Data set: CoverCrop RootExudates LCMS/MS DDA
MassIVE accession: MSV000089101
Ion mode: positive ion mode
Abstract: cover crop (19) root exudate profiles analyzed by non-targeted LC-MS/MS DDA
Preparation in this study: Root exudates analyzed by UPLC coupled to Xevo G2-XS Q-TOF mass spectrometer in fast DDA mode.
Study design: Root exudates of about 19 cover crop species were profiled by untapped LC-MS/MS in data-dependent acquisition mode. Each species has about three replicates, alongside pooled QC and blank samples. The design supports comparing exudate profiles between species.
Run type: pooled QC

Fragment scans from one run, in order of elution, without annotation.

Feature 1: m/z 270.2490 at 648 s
x=257.1241 h=9
x=243.1125 h=14
x=242.1884 h=5
x=242.1003 h=5
x=230.1544 h=6
x=228.2376 h=10
x=228.1761 h=5
x=227.1666 h=5
x=227.0813 h=5
x=227.0706 h=8
x=225.1604 h=11
x=216.1703 h=6
x=213.1403 h=5
x=201.2073 h=10
x=200.2083 h=100
x=175.1073 h=5
x=145.1013 h=5
x=143.0833 h=9
x=136.1098 h=5
x=132.0838 h=5
x=129.0253 h=14
x=124.1127 h=5
x=116.1103 h=5
x=109.1009 h=8
x=99.0860 h=5
x=95.0936 h=12
x=88.0741 h=13
x=69.0694 h=5

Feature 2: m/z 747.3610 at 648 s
x=747.3713 h=100
x=685.4436 h=2
x=552.1306 h=2
x=386.1887 h=4
x=385.1812 h=32
x=161.1451 h=1

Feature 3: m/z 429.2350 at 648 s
x=389.2056 h=25
x=389.1708 h=22
x=388.2490 h=12
x=375.1215 h=8
x=351.2188 h=19
x=348.3391 h=16
x=347.2634 h=8
x=318.1544 h=13
x=318.1420 h=16
x=317.1585 h=10
x=317.1363 h=100
x=315.1667 h=9
x=310.0582 h=11
x=301.1514 h=66
x=301.1405 h=26
x=293.8621 h=9
x=289.1111 h=10
x=272.2563 h=12
x=219.1732 h=18
x=199.1571 h=14
x=195.1190 h=8
x=189.0860 h=14
x=189.0192 h=61
x=175.1209 h=10
x=171.0847 h=8
x=171.0031 h=22
x=169.1190 h=93
x=163.1506 h=10
x=159.1202 h=12
x=147.0367 h=7
x=141.1206 h=10
x=121.1042 h=23
x=112.0474 h=10
x=95.0919 h=12
x=82.0796 h=17
x=69.0710 h=16

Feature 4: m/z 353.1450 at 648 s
x=336.2541 h=20
x=313.2669 h=40
x=313.2568 h=16
x=301.2888 h=17
x=293.1350 h=28
x=280.0546 h=17
x=271.1098 h=23
x=271.0972 h=18
x=241.1540 h=32
x=237.2278 h=22
x=237.0802 h=19
x=236.0637 h=15
x=230.1311 h=22
x=226.8779 h=22
x=217.1113 h=16
x=215.1429 h=17
x=207.1326 h=16
x=197.1453 h=20
x=196.1267 h=26
x=196.1142 h=15
x=189.0134 h=100
x=187.0768 h=31
x=181.0702 h=19
x=175.1231 h=19
x=175.1123 h=17
x=164.9017 h=27
x=152.1460 h=24
x=149.1319 h=23
x=147.1201 h=23
x=124.0828 h=17
x=123.1206 h=29
x=123.0686 h=26
x=122.9728 h=15
x=114.1285 h=21
x=114.1008 h=21
x=97.1050 h=23

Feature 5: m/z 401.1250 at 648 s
x=384.2606 h=82
x=373.1733 h=50
x=361.3224 h=32
x=361.2168 h=100
x=360.1619 h=52
x=359.2026 h=43
x=355.3091 h=32
x=340.1782 h=45
x=332.2977 h=34
x=319.2107 h=57
x=299.0689 h=34
x=297.2632 h=39
x=286.1823 h=68
x=270.0904 h=87
x=263.1529 h=45
x=257.1531 h=57
x=247.2480 h=54
x=235.1573 h=59
x=232.2157 h=48
x=229.1377 h=46
x=227.1502 h=48
x=227.1384 h=36
x=211.0971 h=34
x=202.1314 h=61
x=179.1372 h=32
x=175.1161 h=73
x=165.1069 h=37
x=152.1548 h=32
x=149.1434 h=48
x=137.1014 h=32
x=135.1145 h=46
x=107.0877 h=36
x=107.0496 h=32
x=78.9790 h=32

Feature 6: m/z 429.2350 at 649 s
x=411.3166 h=18
x=397.1745 h=56
x=389.2520 h=41
x=389.2124 h=37
x=389.1838 h=37
x=388.3944 h=21
x=388.1988 h=62
x=388.1659 h=38
x=347.9970 h=18
x=343.2307 h=20
x=343.1807 h=18
x=327.1747 h=19
x=323.0933 h=18
x=317.1387 h=100
x=313.2288 h=20
x=302.1640 h=18
x=302.1539 h=18
x=301.1507 h=24
x=279.1945 h=18
x=245.1105 h=25
x=243.0622 h=18
x=230.8863 h=18
x=228.1701 h=25
x=226.0711 h=20
x=219.1047 h=20
x=189.0203 h=53
x=179.1422 h=18
x=171.0076 h=34
x=171.0005 h=31
x=170.1287 h=26
x=169.1257 h=29
x=147.1160 h=18
x=137.0546 h=22
x=133.0913 h=17
x=121.0703 h=18
x=97.1025 h=18

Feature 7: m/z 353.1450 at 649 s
x=353.1464 h=20
x=340.1889 h=32
x=313.2505 h=22
x=308.1870 h=20
x=305.6732 h=20
x=301.1903 h=19
x=272.1991 h=19
x=271.1034 h=58
x=271.0900 h=52
x=254.0627 h=22
x=251.0824 h=21
x=230.1255 h=64
x=216.0996 h=22
x=213.1144 h=19
x=210.1528 h=20
x=209.1485 h=22
x=189.0211 h=35
x=189.0148 h=100
x=184.1122 h=18
x=179.0635 h=23
x=175.1240 h=38
x=171.0189 h=51
x=165.1608 h=44
x=162.8729 h=19
x=161.0991 h=19
x=155.0879 h=25
x=151.0754 h=23
x=149.1330 h=22
x=149.1250 h=19
x=126.0911 h=19
x=120.0936 h=21
x=107.0851 h=19
x=98.9591 h=18
x=98.0914 h=23
x=95.0889 h=36
x=93.0726 h=19

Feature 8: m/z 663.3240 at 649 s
x=648.3418 h=75
x=645.8787 h=32
x=644.0469 h=31
x=622.3011 h=30
x=619.8244 h=27
x=617.4211 h=41
x=603.3383 h=26
x=603.3219 h=34
x=587.4612 h=30
x=571.3815 h=62
x=565.8549 h=45
x=556.7319 h=31
x=543.4005 h=99
x=532.4713 h=35
x=532.1424 h=27
x=509.3259 h=39
x=492.2963 h=41
x=473.3149 h=39
x=468.3105 h=39
x=460.3040 h=41
x=445.2425 h=38
x=443.1727 h=38
x=425.1769 h=31
x=417.2642 h=30
x=407.2379 h=44
x=402.1591 h=100
x=393.2124 h=35
x=391.2828 h=26
x=370.1934 h=30
x=273.1081 h=27
x=189.1275 h=27
x=188.1013 h=31
x=161.0777 h=46
x=133.0849 h=51
x=105.0789 h=52
x=105.0719 h=51

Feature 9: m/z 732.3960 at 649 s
x=732.4051 h=100
x=720.4827 h=1
x=714.3806 h=1
x=714.3600 h=1
x=696.5393 h=2
x=696.4575 h=1
x=696.2308 h=1
x=691.8431 h=1
x=668.3578 h=1
x=601.2809 h=1
x=486.2664 h=1
x=470.5002 h=1
x=467.8419 h=1
x=467.2989 h=1
x=417.2595 h=1
x=392.2716 h=1
x=385.1796 h=1
x=376.3013 h=1
x=177.1011 h=1
x=102.0663 h=1

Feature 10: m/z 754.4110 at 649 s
x=754.4185 h=100
x=715.3273 h=1
x=613.3720 h=1
x=591.3352 h=1
x=463.0784 h=1
x=443.1360 h=1
x=401.1483 h=1
x=395.2997 h=1
x=393.1614 h=1
x=274.1369 h=1
x=105.0693 h=1

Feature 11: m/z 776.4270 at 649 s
x=776.4341 h=100
x=759.4169 h=1
x=758.3129 h=1
x=689.3163 h=1
x=678.3020 h=1
x=658.6779 h=1
x=648.4584 h=1
x=611.3187 h=1
x=598.3165 h=1
x=581.8060 h=1
x=552.3295 h=1
x=551.8343 h=1
x=515.2140 h=1
x=495.1351 h=1
x=494.5791 h=1
x=490.9825 h=1
x=483.9715 h=1
x=459.1546 h=1
x=455.3175 h=1
x=449.2173 h=1
x=431.1703 h=1
x=415.1663 h=1
x=414.2611 h=1
x=399.3545 h=1
x=386.1800 h=1
x=353.2079 h=1
x=229.1420 h=1
x=131.0660 h=1
x=89.0581 h=1

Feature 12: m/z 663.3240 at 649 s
x=628.4324 h=26
x=603.4493 h=24
x=585.2189 h=26
x=573.2405 h=26
x=559.2068 h=37
x=558.3690 h=58
x=543.7692 h=30
x=523.4975 h=38
x=510.9460 h=61
x=460.2457 h=32
x=305.1313 h=23
x=296.9834 h=22
x=270.1515 h=32
x=262.1096 h=26
x=188.0995 h=40
x=175.0364 h=22
x=121.0587 h=26
x=105.0769 h=75
x=105.0685 h=100

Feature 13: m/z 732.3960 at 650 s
x=680.8544 h=26
x=612.7327 h=66
x=529.2815 h=100
x=462.0939 h=22
x=371.1490 h=20
x=199.1221 h=24
x=177.1143 h=22
x=133.0855 h=38

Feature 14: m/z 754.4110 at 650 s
x=754.4167 h=100
x=738.3931 h=1
x=711.2131 h=1
x=700.3831 h=1
x=697.4210 h=1
x=673.4355 h=1
x=638.9654 h=1
x=614.4289 h=1
x=494.3144 h=1
x=474.0691 h=1
x=449.0314 h=1
x=425.1859 h=1
x=199.1175 h=1
x=135.1003 h=1
x=133.0880 h=1
x=131.0621 h=1
x=127.0785 h=1

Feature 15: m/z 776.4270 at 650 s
x=776.4327 h=100
x=767.4574 h=2
x=759.5461 h=1
x=752.1578 h=1
x=737.4730 h=1
x=735.3437 h=1
x=717.4962 h=1
x=703.7143 h=2
x=695.9363 h=1
x=643.6768 h=1
x=641.4467 h=1
x=639.8802 h=1
x=621.3569 h=1
x=603.3604 h=1
x=558.8467 h=1
x=551.3011 h=1
x=547.0976 h=1
x=545.2836 h=1
x=527.2625 h=1
x=511.1277 h=1
x=507.2853 h=1
x=496.8510 h=1
x=480.4249 h=1
x=414.1992 h=1
x=390.7986 h=2
x=386.1909 h=1
x=385.1856 h=1
x=375.1985 h=1
x=353.1942 h=1
x=300.2721 h=1
x=259.1394 h=1
x=243.1541 h=1
x=212.1412 h=1
x=166.0899 h=2
x=89.0668 h=1

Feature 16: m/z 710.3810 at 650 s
x=710.7499 h=1
x=710.3917 h=100
x=710.2752 h=1

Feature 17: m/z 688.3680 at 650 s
x=508.2325 h=79
x=495.3856 h=100
x=177.1171 h=87

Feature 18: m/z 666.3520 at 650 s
x=640.3715 h=77
x=463.2781 h=93
x=274.1445 h=94
x=105.0778 h=91
x=105.0719 h=100

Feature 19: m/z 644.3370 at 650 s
x=609.4215 h=84
x=593.3205 h=76
x=591.8141 h=96
x=441.7485 h=100
x=419.7198 h=73
x=380.2978 h=71
x=369.2163 h=89
x=134.0869 h=75

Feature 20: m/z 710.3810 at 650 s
x=710.3912 h=100
x=58.0439 h=1

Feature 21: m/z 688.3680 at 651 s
x=419.7315 h=100

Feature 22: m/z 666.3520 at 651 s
x=105.0705 h=100

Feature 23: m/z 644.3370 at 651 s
x=638.5605 h=54
x=547.2961 h=60
x=475.2634 h=49
x=372.1422 h=51
x=133.0880 h=100
x=105.0706 h=68

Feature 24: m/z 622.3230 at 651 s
x=540.3657 h=39
x=376.1456 h=32
x=105.0707 h=100

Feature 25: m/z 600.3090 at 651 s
x=555.3105 h=83
x=548.2960 h=94
x=483.2572 h=79
x=385.1911 h=76
x=331.1786 h=100

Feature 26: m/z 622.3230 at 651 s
x=481.3981 h=100

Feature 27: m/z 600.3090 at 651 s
x=463.2719 h=100
x=353.1947 h=60

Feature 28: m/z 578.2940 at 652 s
x=526.7878 h=78
x=415.3175 h=100

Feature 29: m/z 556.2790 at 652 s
x=516.2546 h=49
x=515.3382 h=50
x=506.4203 h=76
x=504.7897 h=100
x=504.2649 h=58
x=503.7672 h=45
x=496.7733 h=50
x=474.8625 h=46
x=389.1154 h=59
x=386.1875 h=60
x=385.1835 h=63
x=337.1680 h=48
x=257.1302 h=51
x=133.0858 h=77
x=105.0739 h=79

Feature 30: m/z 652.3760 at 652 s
x=634.4722 h=3
x=512.4028 h=30
x=511.3988 h=100
x=294.9599 h=3
x=272.2147 h=3
x=227.1334 h=10
x=223.1272 h=4
x=133.0819 h=5
x=125.1060 h=7

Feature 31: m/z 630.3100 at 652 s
x=622.9003 h=21
x=612.3662 h=21
x=608.3193 h=34
x=608.3020 h=32
x=600.8521 h=44
x=598.3642 h=27
x=594.3918 h=19
x=591.2709 h=20
x=567.3665 h=31
x=557.3679 h=23
x=551.3155 h=23
x=538.3011 h=38
x=535.3065 h=47
x=475.3752 h=23
x=455.7954 h=32
x=435.2368 h=32
x=429.2821 h=20
x=401.1489 h=41
x=397.2502 h=29
x=354.1217 h=23
x=353.1766 h=25
x=340.1842 h=23
x=329.1825 h=19
x=311.1802 h=59
x=269.1629 h=19
x=267.1737 h=19
x=255.2074 h=20
x=214.1237 h=23
x=211.9904 h=29
x=184.0786 h=23
x=134.0874 h=23
x=127.0638 h=29
x=117.0914 h=21
x=105.0769 h=100

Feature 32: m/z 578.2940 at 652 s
x=518.2890 h=100

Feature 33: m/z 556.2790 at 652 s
x=504.7714 h=59
x=504.2652 h=78
x=503.7652 h=96
x=426.6802 h=100
x=391.1912 h=51
x=331.1764 h=52
x=133.0847 h=66
x=89.0594 h=92

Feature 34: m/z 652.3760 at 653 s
x=622.8669 h=3
x=512.4121 h=17
x=512.3943 h=13
x=511.3992 h=100
x=227.1367 h=4
x=105.0724 h=4

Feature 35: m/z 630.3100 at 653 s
x=613.4489 h=55
x=608.7998 h=24
x=601.3615 h=31
x=589.4086 h=29
x=555.2257 h=25
x=550.2430 h=34
x=535.2768 h=28
x=500.3980 h=26
x=477.3153 h=26
x=475.2470 h=25
x=455.7054 h=30
x=444.7355 h=28
x=422.2687 h=100
x=412.2593 h=33
x=385.1760 h=38
x=381.1800 h=29
x=379.1553 h=40
x=356.1785 h=25
x=352.1864 h=25
x=349.2482 h=33
x=346.1966 h=25
x=341.1974 h=30
x=329.1980 h=24
x=329.1165 h=24
x=327.1743 h=36
x=322.1833 h=56
x=301.1406 h=30
x=297.0361 h=25
x=257.0891 h=29
x=209.1320 h=25
x=186.0014 h=49
x=184.0810 h=49
x=181.1565 h=26
x=175.8727 h=35
x=160.0548 h=33
x=106.0704 h=25

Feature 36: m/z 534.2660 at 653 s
x=523.2745 h=5
x=516.1979 h=5
x=515.8358 h=5
x=499.3627 h=9
x=493.2443 h=5
x=482.2494 h=7
x=457.2255 h=6
x=455.3363 h=5
x=439.3008 h=8
x=436.2240 h=12
x=413.1935 h=7
x=411.2335 h=6
x=394.1902 h=6
x=385.1784 h=6
x=365.3011 h=6
x=352.3635 h=100
x=343.1828 h=17
x=339.1583 h=8
x=332.1799 h=8
x=258.1307 h=5
x=228.9648 h=5
x=227.1258 h=5
x=151.0131 h=5
x=141.0434 h=8
x=137.0999 h=6
x=134.1034 h=5
x=111.0418 h=12
x=105.9529 h=5

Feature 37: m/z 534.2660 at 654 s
x=482.7682 h=11
x=482.2520 h=17
x=476.2749 h=6
x=433.3590 h=9
x=429.1829 h=6
x=420.2361 h=8
x=396.8434 h=6
x=385.1757 h=14
x=352.3573 h=100
x=331.1392 h=11
x=235.1420 h=12
x=186.0841 h=8
x=185.1254 h=6
x=182.1499 h=7
x=170.0909 h=6
x=165.0963 h=8
x=106.0769 h=9

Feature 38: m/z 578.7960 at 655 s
x=549.8555 h=83
x=415.3113 h=73
x=368.2285 h=63
x=349.1929 h=89
x=321.1770 h=62
x=309.1555 h=84
x=289.1609 h=87
x=243.1209 h=100
x=199.0951 h=63

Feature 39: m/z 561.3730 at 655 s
x=543.2838 h=42
x=536.9391 h=46
x=503.1900 h=41
x=500.2037 h=71
x=496.8957 h=57
x=486.0700 h=51
x=401.2144 h=67
x=385.1748 h=74
x=371.1152 h=48
x=289.1663 h=55
x=253.9797 h=43
x=218.1332 h=58
x=177.1186 h=100
x=157.0635 h=49
x=105.0689 h=80

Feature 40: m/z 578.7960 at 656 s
x=563.9953 h=35
x=539.0650 h=50
x=538.3578 h=31
x=526.2852 h=34
x=504.3557 h=41
x=497.1404 h=32
x=465.2668 h=35
x=465.2250 h=30
x=415.3170 h=100
x=375.2051 h=30
x=361.1758 h=38
x=347.2176 h=38
x=341.6624 h=31
x=334.7832 h=30
x=301.1761 h=37
x=183.1785 h=29
